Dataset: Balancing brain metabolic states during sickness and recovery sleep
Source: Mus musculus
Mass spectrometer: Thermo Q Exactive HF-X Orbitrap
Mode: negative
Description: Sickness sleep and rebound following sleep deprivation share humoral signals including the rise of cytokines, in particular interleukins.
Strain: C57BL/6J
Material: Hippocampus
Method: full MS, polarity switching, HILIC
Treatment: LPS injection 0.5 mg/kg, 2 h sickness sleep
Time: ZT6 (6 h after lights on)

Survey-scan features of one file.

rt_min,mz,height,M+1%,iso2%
9.74,116.9285,6.8e5,-,-
9.74,67.3437,4.1e5,-,-
9.74,147.0147,3.2e5,-,-
9.74,232.0104,2.7e5,-,-
9.76,78.9590,4.6e6,-,-
9.76,67.3431,6.5e5,-,-
9.76,421.0646,4.4e5,-,-
9.76,192.0179,4.0e5,-,-
9.76,172.0251,3.9e5,-,-
9.76,147.0441,2.9e5,-,-
9.78,171.1390,1.6e6,-,-
9.78,613.1403,1.5e6,23,5
9.78,273.0381,9.9e5,10,-
9.78,212.5074,7.9e5,21,-
9.78,637.0585,6.7e5,20,-
9.78,230.1145,4.4e5,-,-
9.78,280.1037,3.5e5,-,-
9.78,382.1355,2.6e5,-,-
9.80,115.0763,4.5e6,-,-
9.80,239.0343,1.2e6,7,-
9.80,145.0141,9.4e5,-,-
9.80,106.5066,6.2e5,-,-
9.80,194.9057,5.0e5,-,-
9.82,853.0529,1.2e6,24,-
9.82,290.9676,8.3e5,-,-
9.82,243.0274,8.0e5,8,-
9.82,448.0041,8.0e5,-,-
9.82,240.0183,2.7e5,-,-
9.84,346.0557,3.3e6,12,-
9.84,134.0471,3.2e6,4,-
9.84,503.9997,1.5e6,11,-
9.84,212.5074,1.3e6,-,-
9.84,774.0704,6.5e5,23,-
9.84,601.9867,4.7e5,-,-
9.86,143.1076,3.0e6,-,-
9.86,173.0162,1.2e6,13,-
9.88,101.0243,1.7e6,4,-
9.88,589.0236,4.3e5,-,-
9.88,426.0946,2.9e5,-,-
9.89,281.0308,4.3e6,-,-
9.89,145.0141,4.1e6,6,-
9.89,138.0195,3.7e6,-,-
9.89,229.0118,3.6e6,6,-
9.89,207.0145,1.3e6,-,-
9.89,488.0589,6.9e5,-,-
9.89,303.0127,6.6e5,-,-
9.89,217.9891,5.3e5,-,-
9.89,340.9976,3.7e5,-,-
9.89,351.0996,3.3e5,-,-
9.91,179.0560,3.5e6,-,-
9.91,129.0920,2.3e6,-,-
9.91,132.0302,9.8e5,-,-
9.91,259.9705,5.6e5,-,-
9.91,297.9553,5.5e5,-,-
9.91,379.0076,3.2e5,-,-
9.93,445.0167,6.9e5,-,-
9.93,219.9780,5.3e5,-,-
9.93,377.9215,3.5e5,-,-
9.93,523.9990,2.7e5,-,-
9.95,196.8947,2.4e6,-,-
9.95,158.9251,1.1e6,-,-
9.95,335.9654,7.3e5,-,-
9.95,139.9979,4.0e5,-,-
9.95,574.9620,3.5e5,-,-
9.95,140.0247,3.5e5,-,-
9.97,101.0607,4.3e6,-,-
9.97,84.0090,1.8e6,-,-
9.97,457.8881,7.7e5,-,-
9.97,672.9393,3.6e5,-,-
9.99,87.0087,1.1e6,-,-
9.99,531.9194,7.8e5,-,-
9.99,194.9404,6.9e5,-,-
9.99,433.9422,5.4e5,-,-
10.01,629.8967,6.4e5,-,-
10.01,194.9673,6.0e5,-,-
10.01,80.9632,4.9e5,-,-
10.01,179.0360,4.7e5,-,-
10.01,194.9531,4.6e5,-,-
10.01,176.9311,3.9e5,-,-
10.03,179.0743,4.1e5,-,-
10.04,322.0444,4.3e6,10,-
10.04,229.0117,3.8e6,-,-
10.04,158.9253,3.6e6,-,-
10.04,333.0591,1.5e6,12,-
10.04,125.0243,1.4e6,-,-
10.04,420.0215,1.1e6,-,-
10.04,141.0192,8.3e5,-,-
10.04,99.0087,6.3e5,-,-
10.04,586.8544,4.0e5,-,-
10.04,225.0615,4.0e5,-,-
10.04,97.2482,3.0e5,-,-
10.04,73.2317,2.9e5,-,-
10.04,96.6920,2.8e5,-,-
10.06,157.1232,4.0e6,-,-
10.06,398.8859,1.3e6,-,-
10.06,488.8773,1.3e6,-,-
10.06,610.8001,1.2e6,-,-
10.06,326.9886,1.0e6,-,-
10.06,202.9323,5.8e5,-,-
10.06,298.8583,4.9e5,-,-
10.06,233.1546,4.5e5,-,-
10.06,496.8629,4.0e5,-,-
10.08,512.8227,4.2e6,5,4
10.08,87.0087,2.1e6,-,-
10.08,96.9777,1.1e6,-,-
10.08,316.8689,1.0e6,-,-
10.08,194.9505,9.4e5,-,-
10.08,194.9241,9.0e5,-,-
10.08,194.9696,4.7e5,-,-
10.08,176.9405,4.5e5,-,-
10.08,113.0243,4.2e5,-,-
10.08,176.9396,4.1e5,-,-
10.08,397.8895,4.0e5,-,-
10.08,436.8275,3.9e5,-,-
10.08,96.9638,3.7e5,-,-
10.08,194.9381,3.3e5,-,-
10.08,300.9091,3.0e5,-,-
10.10,272.9335,2.2e6,-,-
10.10,89.0244,2.1e6,-,-
10.10,285.0187,8.5e5,-,-
10.10,370.9103,6.7e5,-,-
10.10,135.9450,5.4e5,-,-
10.10,71.0138,3.0e5,-,-
10.10,352.8899,2.8e5,-,-
10.10,435.1190,2.7e5,-,-
10.12,156.9460,4.2e6,-,-
10.12,121.0294,4.0e6,-,-
10.12,334.8796,3.2e6,5,3
10.12,254.9132,2.6e6,-,-
10.12,216.9283,1.9e6,-,-
10.12,314.9053,1.2e6,-,-
10.12,412.8821,7.4e5,-,-
10.12,394.8559,6.6e5,-,-
10.12,198.9178,4.4e5,-,-
10.12,72.9930,3.8e5,-,-
10.12,266.9676,3.6e5,-,-
10.12,94.0379,3.5e5,-,-
10.14,236.9026,1.0e6,-,-
10.14,308.0574,7.8e5,-,-
10.14,321.0633,6.4e5,-,-
10.16,356.9993,2.6e6,9,-
10.16,73.0294,2.1e6,5,-
10.16,454.9764,3.9e5,-,-
10.16,478.9218,3.4e5,-,-
10.16,299.0148,3.1e5,-,-
10.16,316.9639,2.8e5,-,-
10.18,93.0345,3.9e6,-,-
10.18,87.0451,3.4e6,-,-
10.18,219.1753,3.3e6,-,-
10.18,129.0921,2.9e6,-,-
10.18,238.9769,2.0e6,-,-
10.18,115.0400,9.6e5,-,-
10.18,71.0138,9.6e5,-,-
10.18,93.0013,8.1e5,-,-
10.18,261.0379,4.4e5,-,-
10.18,132.5685,2.7e5,40,-
10.19,101.0607,4.4e6,-,-
10.19,157.1233,4.4e6,-,-
10.19,230.9910,2.6e6,6,-
10.19,274.0252,1.1e6,11,43
10.19,116.0069,9.1e5,-,-
10.19,72.9930,6.2e5,-,-
10.19,237.9805,6.1e5,-,-
10.19,290.9815,5.2e5,-,-
10.19,434.9861,3.4e5,-,-
10.21,89.0244,4.5e6,3,-
10.21,143.1076,3.3e6,-,-
10.21,112.0515,1.9e6,6,-
10.21,560.1405,1.3e6,21,-
10.21,231.1349,7.2e5,-,-
10.21,308.9920,5.2e5,-,-
10.21,279.5665,3.2e5,-,-
10.21,113.0243,3.1e5,-,-
10.23,252.9731,3.8e5,-,-
10.23,386.9693,3.1e5,-,-
10.23,133.4620,2.9e5,-,-
10.27,221.0601,1.8e6,8,-
10.29,133.0024,9.3e5,-,-
10.31,189.0516,5.4e5,-,-
10.31,266.0881,4.5e5,-,-
10.31,319.0370,3.0e5,-,-
10.33,207.0145,1.5e6,6,-
10.33,168.9907,1.1e6,-,-
10.33,314.8802,4.3e5,-,-
10.34,289.0330,2.6e6,7,-
10.34,73.0295,1.8e6,-,-
10.34,387.0100,3.8e5,-,-
10.36,157.1233,4.2e6,-,-
10.36,101.0243,7.2e5,-,-
10.36,535.0374,6.3e5,19,-
10.36,294.9153,3.9e5,-,-
10.38,319.0434,2.4e6,9,-
10.38,174.9470,1.5e6,-,-
10.38,205.0353,1.0e6,8,-
10.38,417.0205,2.7e5,-,-
10.42,207.0145,9.7e5,-,-
10.44,73.0294,1.9e6,-,-
10.44,171.1390,1.5e6,-,-
10.44,282.0202,1.1e6,18,-
10.44,152.9862,4.1e5,-,-
10.44,587.0299,3.1e5,-,-
10.44,685.0077,3.0e5,-,-
10.46,78.9590,4.3e6,-,-
10.46,129.0920,2.6e6,-,-
10.46,115.0036,8.7e5,-,-
10.46,80.9746,7.2e5,-,-
10.46,170.9969,3.7e5,-,-
10.48,289.1153,4.5e5,-,-
10.50,241.0119,5.2e5,-,-
10.51,138.0196,3.6e6,-,-
10.51,73.0294,1.7e6,-,-
10.53,426.0223,8.7e5,13,-
10.53,527.9580,6.4e5,21,16
10.53,263.4753,5.2e5,19,-
10.53,252.4906,4.0e5,-,-
10.53,527.9705,3.8e5,13,-
10.55,157.1233,4.0e6,-,-
10.55,429.0876,3.0e6,10,7
10.55,425.0808,5.2e5,11,-
10.55,480.9724,3.1e5,-,-
10.55,500.9721,2.6e5,-,-
10.57,180.5217,1.7e6,-,-
10.57,460.0278,9.4e5,-,-
10.57,725.1100,4.8e5,28,-
10.57,363.0479,3.6e5,-,-
10.57,440.0280,2.7e5,-,-
10.59,538.0149,1.0e6,15,-
10.59,536.0690,5.0e5,17,-
10.59,384.0327,4.3e5,-,-
10.59,482.0096,2.9e5,-,-
10.61,157.1233,4.2e6,-,-
10.61,121.0294,4.2e6,-,-
10.61,138.0196,3.6e6,-,-
10.63,93.0012,8.0e5,-,-
10.63,265.1478,4.0e5,-,-
10.65,241.0595,1.2e6,7,-
10.65,96.9601,6.3e5,-,-
10.65,622.0808,3.2e5,-,-
10.65,274.8723,3.0e5,-,-
10.67,112.0515,2.1e6,-,-
10.67,194.9058,8.2e5,-,-
10.68,356.9993,2.9e6,5,3
10.68,275.0885,2.2e6,10,-
10.68,196.8948,1.1e6,-,-
10.68,336.9998,7.7e5,-,-
10.68,416.9661,7.4e5,-,-
10.68,378.9812,5.0e5,-,-
10.68,76.9700,4.1e5,-,-
10.68,135.0451,2.9e5,-,-
10.70,519.0521,2.8e6,14,4
10.70,116.9284,9.0e5,-,-
10.70,358.9477,4.8e5,-,-
10.70,313.0040,4.4e5,-,-
10.70,281.0043,3.3e5,-,-
10.70,456.9684,3.1e5,-,-
10.70,476.9426,3.0e5,-,-
10.72,202.9879,4.2e5,-,-
10.72,458.9321,2.7e5,-,-
10.74,101.0607,4.5e6,-,-
10.74,138.0195,3.7e6,-,-
10.74,401.0601,3.5e6,11,-
10.74,434.9863,3.3e6,-,-
10.74,563.1133,2.9e6,16,-
10.74,165.0404,2.5e6,5,-
10.74,73.0294,2.1e6,-,-
10.74,209.0302,2.0e6,7,-
10.74,234.9234,1.7e6,-,-
10.74,115.0400,1.1e6,-,-
10.74,314.8897,1.0e6,-,-
10.74,252.9340,4.3e5,-,-
10.74,151.5392,3.7e5,-,-
10.74,443.0162,2.8e5,-,-
10.74,461.0269,2.7e5,-,-
10.76,392.8768,1.0e6,-,-
10.76,489.0763,7.0e5,-,-
10.76,374.8660,6.9e5,-,-
10.76,146.0458,6.8e5,-,-
10.76,401.0510,6.3e5,-,-
10.76,372.9023,5.9e5,-,-
10.76,96.0090,5.0e5,-,-
10.76,402.0107,4.4e5,-,-
10.78,184.9856,2.2e6,-,-
10.78,726.7952,2.0e6,-,-
10.78,130.0326,9.7e5,-,-
10.78,358.9066,5.8e5,-,-
10.78,550.8309,5.7e5,-,-
10.78,448.8976,5.6e5,-,-
10.80,655.0120,4.0e5,-,-
10.82,174.9728,2.1e6,-,-
10.83,174.9428,3.3e6,-,-
10.83,174.9689,3.2e6,-,-
10.83,156.9343,9.3e5,-,-
10.83,76.9794,8.4e5,-,-
10.83,151.0399,8.4e5,-,-
10.83,156.9359,7.5e5,-,-
10.83,548.8659,5.5e5,-,-
10.85,196.9149,1.1e6,-,-
10.85,879.8157,6.7e5,-,-
10.87,95.9799,4.6e6,-,-
10.87,173.9490,4.5e6,46,-
10.87,87.7320,3.9e6,-,-
10.87,87.4762,3.9e6,-,-
10.87,185.9414,3.7e6,-,-
10.87,106.9646,3.6e6,-,-
10.87,548.8542,3.4e6,-,-
10.87,138.9354,2.6e6,-,-
10.87,175.6324,2.1e6,-,-
10.87,724.8188,8.9e5,-,-
10.87,156.3751,7.3e5,-,-
10.87,131.7240,7.2e5,-,-
10.87,80.9632,6.7e5,-,-
10.87,107.9633,5.5e5,-,-
10.87,238.9733,5.0e5,-,-
10.87,157.5202,4.9e5,-,-
10.87,352.8423,4.6e5,-,-
10.87,107.4650,3.9e5,-,-
10.89,790.8317,2.8e6,-,-
10.89,966.7959,2.6e6,-,-
10.89,171.1390,1.8e6,-,-
10.89,205.9385,1.7e6,-,-
10.89,131.7225,9.0e5,-,-
10.89,201.4124,8.0e5,-,-
10.89,76.9797,6.9e5,-,-
10.89,249.8847,5.2e5,-,-
10.89,332.9101,4.9e5,-,-
10.89,412.8339,4.6e5,-,-
10.91,878.8139,4.4e6,-,-
10.91,78.9569,1.2e6,-,-
10.91,374.8875,8.2e5,-,-
10.91,703.8521,7.5e5,64,-
10.93,350.9089,3.6e6,-,-
10.93,174.9479,3.0e6,-,-
10.93,174.9443,2.7e6,-,-
10.93,156.9509,1.7e6,-,-
10.93,350.9371,1.4e6,-,-
10.93,156.9392,1.4e6,-,-
10.93,407.8378,6.8e5,-,-
10.93,117.0192,5.7e5,-,-
10.95,156.9423,4.1e6,-,-
10.95,550.8424,1.1e6,-,-
10.95,350.9707,1.1e6,-,-
10.95,286.8966,7.6e5,-,-
10.95,132.0301,5.5e5,-,-
10.96,403.8320,5.6e5,-,-
10.98,174.9462,2.0e6,-,-
10.98,967.2969,5.2e5,-,-
10.98,94.9974,4.6e5,-,-
11.00,156.9429,2.4e6,-,-
11.00,174.9174,4.4e5,-,-
11.00,166.0508,3.5e5,-,-
11.00,248.8867,3.3e5,-,-
11.02,174.9156,1.1e6,-,-
11.02,879.3152,4.2e5,-,-
11.02,115.0036,3.0e5,-,-
11.02,78.9649,2.9e5,-,-
11.04,157.1232,3.9e6,-,-
11.04,156.9626,1.8e6,-,-
11.04,76.9797,5.1e5,-,-
11.04,135.9450,4.6e5,-,-
11.06,88.9880,1.1e6,-,-
11.06,129.0192,7.3e5,-,-
11.08,94.9918,7.0e5,-,-
11.08,156.0303,3.8e5,-,-
11.09,173.0092,1.6e6,-,-
11.09,234.9356,6.4e5,-,-
11.13,342.9390,3.1e5,-,-
11.13,103.0400,2.7e5,-,-
11.15,138.9705,4.3e6,-,-
11.15,254.9135,2.9e5,-,-
11.15,170.9970,2.8e5,-,-
11.17,101.0607,4.1e6,8,-
11.19,448.8880,2.5e6,-,-
11.19,196.9233,5.6e5,-,-
11.19,273.9235,4.3e5,-,-
11.19,113.0243,4.0e5,-,-
11.21,174.9523,4.4e6,-,-
11.21,157.1232,3.8e6,-,-
11.21,156.9510,7.0e5,21,-
11.21,98.9558,5.9e5,-,-
11.21,482.9613,3.9e5,-,-
11.21,68.2324,3.5e5,-,-
11.22,105.0556,5.9e5,-,-
11.22,216.9252,5.6e5,-,-
11.22,68.2319,4.2e5,-,-
11.24,174.9698,1.1e6,-,-
11.24,103.9988,3.3e5,-,-
11.26,138.0195,3.6e6,-,-
11.26,96.9695,3.4e6,-,-
11.28,275.0173,1.3e6,-,-
11.28,450.9813,6.5e5,-,-
11.32,157.1232,4.1e6,-,-
11.32,84.0090,1.7e6,-,-
11.32,890.7872,3.2e5,-,-
11.34,101.0607,4.4e6,-,-
11.34,174.9380,4.1e6,-,-
11.34,442.0169,1.8e6,12,-
11.34,112.0403,2.7e5,-,-
11.35,528.8640,5.0e5,-,-
11.37,93.0345,3.5e6,-,-
11.37,352.8997,8.2e5,-,-
